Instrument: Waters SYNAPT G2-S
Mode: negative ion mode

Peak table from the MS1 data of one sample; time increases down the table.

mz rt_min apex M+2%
279.233 13.46 1.5e3 -
832.508 13.46 1.4e3 -
504.307 13.46 1.3e3 -
564.329 13.46 1.3e3 -
301.217 13.46 1.3e3 -
718.536 13.46 1.2e3 -
452.277 13.46 1.2e3 -
506.324 13.46 9.6e2 -
943.505 13.46 9.5e2 85
876.568 13.46 9.5e2 -
831.498 13.46 9.4e2 -
566.344 13.46 9.1e2 -
385.171 13.46 8.5e2 -
612.329 13.46 8.0e2 -
599.321 13.46 7.8e2 -
917.534 13.46 7.4e2 -
793.549 13.46 7.2e2 -
848.531 13.46 6.9e2 -
855.659 13.46 6.9e2 -
796.511 13.46 6.9e2 -
708.179 13.46 6.7e2 -
904.536 13.46 6.6e2 -
892.519 13.46 5.9e2 -
331.263 13.46 5.4e2 -
1093.449 13.46 5.1e2 -
474.262 13.46 4.8e2 -
399.186 13.46 4.4e2 -
832.600 13.47 3.8e3 -
778.558 13.47 3.6e3 13
592.263 13.47 3.1e3 -
794.567 13.47 2.8e3 -
890.688 13.47 2.7e3 -
747.562 13.47 2.6e3 -
852.570 13.47 1.9e3 -
857.671 13.47 1.9e3 -
775.594 13.47 1.5e3 -
771.634 13.47 1.2e3 -
824.542 13.47 1.1e3 -
803.626 13.47 1.1e3 -
800.541 13.47 1.1e3 -
797.651 13.47 1.0e3 -
812.537 13.47 9.2e2 -
552.308 13.47 8.2e2 -
312.132 13.47 7.5e2 -
746.566 13.47 7.3e2 -
816.498 13.47 7.2e2 -
817.655 13.47 6.9e2 -
816.553 13.47 6.3e2 -
560.233 13.47 4.6e2 -
831.658 13.49 3.1e3 -
546.279 13.49 3.0e3 -
566.248 13.49 2.0e3 -
185.075 13.49 1.8e3 -
544.264 13.49 1.6e3 -
715.570 13.49 1.4e3 -
594.279 13.49 1.2e3 -
199.090 13.49 1.2e3 -
714.549 13.49 1.1e3 -
614.267 13.49 9.4e2 -
596.295 13.49 8.9e2 -
901.501 13.49 6.8e2 -
880.600 13.49 6.0e2 -
538.313 13.49 5.8e2 -
702.543 13.49 4.6e2 -
856.507 13.51 2.2e3 -
636.252 13.51 2.0e3 -
704.239 13.51 1.6e3 -
524.300 13.51 1.3e3 -
1089.507 13.51 9.5e2 -
772.228 13.51 7.5e2 -
796.577 13.51 6.9e2 -
728.241 13.51 6.7e2 -
407.153 13.51 6.2e2 -
856.660 13.51 5.2e2 -
970.497 13.51 4.5e2 -
268.868 13.51 4.4e2 -
784.510 13.51 4.3e2 -
371.156 13.53 1.5e3 -
192.082 13.53 1.4e3 -
1021.524 13.53 1.2e3 -
660.251 13.53 9.1e2 -
924.492 13.53 8.5e2 -
570.282 13.53 4.9e2 -
150.916 13.53 4.7e2 -
1157.495 13.53 4.6e2 -
680.240 13.53 4.2e2 -
296.616 13.54 1.8e3 -
178.067 13.54 1.3e3 -
357.140 13.54 7.4e2 -
840.212 13.54 5.4e2 -
79.957 13.54 4.3e2 -
421.168 13.54 4.3e2 -
379.122 13.57 7.8e2 -
393.137 13.59 9.2e2 -
772.222 13.59 7.9e2 -
206.898 13.61 1.5e3 -
157.012 13.61 5.0e2 -
274.885 13.62 2.3e3 -
342.872 13.64 1.6e3 -
410.859 13.64 1.2e3 -
682.808 13.64 5.9e2 -
398.867 13.64 4.6e2 -
330.880 13.64 4.4e2 -
478.846 13.66 9.0e2 -
592.873 13.66 5.2e2 -
614.821 13.68 6.1e2 -
456.899 13.68 4.9e2 -
360.974 13.68 4.4e2 -
238.931 13.69 8.9e2 -
306.918 13.69 8.8e2 -
102.957 13.69 7.8e2 -
442.892 13.69 7.6e2 -
374.906 13.69 7.3e2 -
886.770 13.69 7.3e2 -
546.833 13.69 7.0e2 -
524.886 13.69 6.5e2 -
880.789 13.69 6.2e2 -
660.860 13.69 5.4e2 -
802.813 13.69 5.2e2 -
996.816 13.71 3.7e3 -
1064.803 13.71 2.6e3 -
894.836 13.71 1.9e3 -
1132.790 13.71 1.8e3 -
868.827 13.71 1.5e3 -
826.848 13.71 1.4e3 -
932.807 13.71 9.4e2 -
426.923 13.71 8.8e2 -
864.821 13.71 8.6e2 -
510.880 13.71 8.5e2 -
578.867 13.71 7.9e2 -
818.781 13.71 7.6e2 -
1000.789 13.71 7.5e2 -
646.854 13.71 7.1e2 -
728.846 13.71 7.0e2 -
718.849 13.71 6.8e2 -
904.810 13.71 6.7e2 -
326.903 13.71 6.7e2 -
1022.752 13.71 6.4e2 -
938.793 13.71 6.3e2 -
796.833 13.71 6.2e2 -
750.796 13.71 6.1e2 -
786.840 13.71 5.9e2 -
290.948 13.71 5.8e2 -
810.834 13.71 5.6e2 -
494.910 13.71 5.6e2 -
993.806 13.71 4.9e2 -
941.792 13.71 4.8e2 -
782.828 13.71 4.7e2 -
1142.767 13.71 4.6e2 -
808.830 13.73 3.6e3 -
740.843 13.73 3.6e3 -
876.819 13.73 3.2e3 -
672.856 13.73 3.0e3 16
944.803 13.73 2.6e3 20
1012.790 13.73 2.5e3 -
970.811 13.73 2.4e3 -
936.817 13.73 2.3e3 -
1080.778 13.73 2.3e3 -
902.824 13.73 2.0e3 -
1004.801 13.73 2.0e3 -
962.822 13.73 1.9e3 -
1038.798 13.73 1.6e3 -
834.838 13.73 1.5e3 -
978.796 13.73 1.4e3 -
1030.811 13.73 1.2e3 -
650.865 13.73 1.1e3 -
960.778 13.73 1.1e3 -
1006.790 13.73 9.7e2 -
800.843 13.73 9.2e2 -
986.780 13.73 8.6e2 -
972.801 13.73 8.0e2 -
1028.767 13.73 7.9e2 -
718.857 13.73 7.1e2 -
948.781 13.73 6.9e2 -
854.823 13.73 6.5e2 -
1048.774 13.73 6.3e2 -
258.915 13.73 6.1e2 -
912.799 13.73 5.8e2 -
954.760 13.73 5.6e2 -
878.816 13.73 5.3e2 -
873.805 13.73 4.9e2 -
714.842 13.73 4.8e2 -
899.814 13.73 4.7e2 -
1068.771 13.73 4.4e2 -
536.883 13.76 3.9e3 10
468.896 13.76 3.3e3 -
400.908 13.76 2.1e3 -
582.878 13.76 1.6e3 -
332.922 13.76 1.4e3 -
824.803 13.76 1.0e3 -
756.819 13.76 9.3e2 -
620.847 13.76 9.0e2 -
892.794 13.76 7.9e2 -
870.805 13.76 7.5e2 -
394.890 13.76 7.5e2 -
952.787 13.76 7.1e2 -
598.852 13.76 6.6e2 -
264.935 13.76 6.2e2 -
666.837 13.76 6.1e2 -
562.896 13.76 5.9e2 -
1096.749 13.76 5.3e2 -
734.826 13.76 5.0e2 -
1062.748 13.76 4.9e2 -
850.812 13.76 4.6e2 -
1017.763 13.76 4.2e2 -
514.892 13.77 2.3e3 -
446.905 13.77 1.9e3 -
530.864 13.77 6.2e2 -
812.801 13.77 5.0e2 -
462.878 13.77 4.9e2 -
298.942 13.77 4.5e2 -
378.917 13.79 3.7e3 -
310.930 13.79 2.5e3 -
534.840 13.79 5.0e2 -
586.854 13.84 6.0e2 -
450.882 13.88 1.1e3 -
268.868 13.88 8.1e2 -
518.869 13.88 7.8e2 -
580.839 13.88 4.4e2 -
382.895 13.89 6.4e2 -
368.890 13.89 4.7e2 -
292.926 13.91 6.4e2 -
654.844 13.91 4.9e2 -
398.887 13.91 4.8e2 -
576.865 13.91 4.6e2 -
200.881 13.94 5.1e2 -
330.880 13.94 4.9e2 -
360.875 13.94 4.2e2 -
360.912 13.96 6.6e2 -
396.890 13.97 1.1e3 -
224.939 13.97 1.0e3 -
444.862 13.97 6.8e2 -
332.880 13.99 9.0e2 -
260.915 13.99 7.8e2 -
400.867 13.99 6.1e2 -
476.836 13.99 4.7e2 -
150.937 13.99 4.6e2 -
286.874 13.99 4.4e2 -
328.903 14.01 1.8e3 -
462.838 14.01 8.9e2 -
330.898 14.01 6.1e2 -
464.833 14.01 4.2e2 -
342.854 14.02 2.7e3 -
326.863 14.02 1.9e3 -
194.924 14.02 1.5e3 -
390.873 14.02 1.5e3 -
458.860 14.02 1.5e3 -
314.858 14.02 1.2e3 -
224.865 14.02 9.5e2 -
348.828 14.02 8.4e2 -
476.829 14.02 7.0e2 -
392.869 14.02 6.4e2 -
460.856 14.02 6.4e2 -
480.808 14.02 5.8e2 -
262.913 14.02 5.8e2 -
152.916 14.02 5.3e2 -
688.729 14.02 4.7e2 -
512.805 14.02 4.5e2 -
422.844 14.02 4.3e2 -
434.804 14.02 4.3e2 -
340.858 14.04 3.8e3 -
192.929 14.04 3.5e3 -
344.835 14.04 3.4e3 -
324.881 14.04 2.8e3 -
346.831 14.04 2.6e3 -
232.891 14.04 2.5e3 -
288.936 14.04 2.3e3 18
250.864 14.04 2.2e3 -
538.803 14.04 2.0e3 -
158.978 14.04 1.9e3 -
276.881 14.04 1.9e3 -
319.888 14.04 1.8e3 -
206.875 14.04 1.7e3 -
252.861 14.04 1.7e3 -
470.815 14.04 1.6e3 -
312.862 14.04 1.6e3 -
278.896 14.04 1.6e3 -
270.870 14.04 1.5e3 -
296.869 14.04 1.4e3 -
520.830 14.04 1.4e3 -
102.933 14.04 1.3e3 -
452.843 14.04 1.3e3 -
146.924 14.04 1.3e3 -
189.931 14.04 1.2e3 -
222.869 14.04 1.0e3 -
254.841 14.04 9.7e2 -
234.887 14.04 9.3e2 -
275.899 14.04 8.8e2 -
196.905 14.04 8.5e2 -
145.942 14.04 8.1e2 -
254.857 14.04 7.6e2 -
344.853 14.04 7.5e2 -
608.784 14.04 7.4e2 -
278.877 14.04 7.1e2 -
526.845 14.04 6.9e2 -
160.977 14.04 6.8e2 -
338.859 14.04 6.4e2 -
280.892 14.04 5.7e2 -
542.780 14.04 5.5e2 -
464.802 14.04 5.4e2 -
104.929 14.04 5.4e2 -
524.813 14.04 5.2e2 -
280.858 14.04 4.9e2 -
310.885 14.04 4.8e2 -
474.809 14.04 4.3e2 -
566.757 14.04 4.2e2 -
148.919 14.04 4.2e2 -
394.849 14.06 1.1e3 -
588.817 14.06 8.6e2 -
308.904 14.06 8.3e2 -
114.988 14.06 8.0e2 -
342.835 14.06 7.5e2 -
328.859 14.06 7.0e2 -
294.886 14.06 5.9e2 -
102.948 14.06 5.6e2 -
226.966 14.06 4.2e2 -
146.961 14.08 3.2e3 -
320.885 14.08 2.4e3 -
434.870 14.08 1.7e3 -
570.844 14.08 1.2e3 -
502.858 14.08 1.1e3 -
506.835 14.08 7.9e2 -
102.972 14.08 6.6e2 -
278.913 14.08 6.6e2 -
308.908 14.08 5.9e2 -
276.896 14.08 5.6e2 -
388.873 14.08 5.4e2 -
590.811 14.08 4.9e2 -
484.820 14.08 4.5e2 -
440.887 14.09 2.4e3 -
372.900 14.09 1.9e3 -
324.862 14.09 1.7e3 -
444.864 14.09 1.5e3 -
508.874 14.09 1.4e3 -
308.889 14.09 1.4e3 -
376.878 14.09 8.6e2 -
354.895 14.09 6.4e2 -
456.860 14.09 6.2e2 -
178.949 14.09 6.1e2 -
208.960 14.09 5.8e2 -
86.977 14.09 5.7e2 -
574.821 14.09 5.4e2 -
438.847 14.09 5.3e2 -
454.819 14.09 4.8e2 -
596.806 14.09 4.7e2 -
530.820 14.09 4.2e2 -
512.852 14.12 1.1e3 -
576.862 14.12 8.7e2 -
394.891 14.12 5.5e2 -
178.933 14.12 4.8e2 -
544.794 14.12 4.3e2 -
378.917 14.14 2.2e3 -
446.905 14.14 1.1e3 -
164.928 14.14 7.3e2 -
360.913 14.14 6.7e2 -
239.903 14.14 5.9e2 -
450.881 14.16 7.9e2 -
580.838 14.16 6.8e2 -
224.938 14.17 9.3e2 -
289.885 14.17 8.4e2 -
518.869 14.17 6.5e2 -
310.930 14.19 2.0e3 -
292.924 14.19 6.7e2 -
582.879 14.19 5.7e2 -
586.853 14.19 4.3e2 -
382.894 14.21 5.0e2 -
514.891 14.22 8.9e2 -
195.913 14.22 4.6e2 -
339.867 14.24 8.3e2 -
134.866 14.24 5.1e2 -
588.895 14.24 4.4e2 -
314.907 14.24 4.3e2 -
384.934 14.26 1.2e3 -
316.947 14.28 2.1e3 -
452.921 14.28 1.0e3 -
586.857 14.28 5.8e2 -
132.868 14.30 5.3e2 -
520.909 14.34 6.4e2 -
596.813 14.37 5.1e2 -
456.860 14.46 5.7e2 -
340.869 14.49 4.2e2 -
560.760 14.50 4.9e2 -
342.837 14.50 4.6e2 -
400.865 14.50 4.2e2 -
298.806 14.52 7.9e2 -
462.779 14.54 5.5e2 -
530.762 14.54 5.0e2 -
458.798 14.54 4.5e2 -
644.721 14.54 4.3e2 -
148.920 14.57 4.4e2 -
336.858 14.61 6.0e2 -
222.846 14.62 4.7e2 -
290.893 14.64 5.6e2 -
262.857 14.70 1.1e3 -
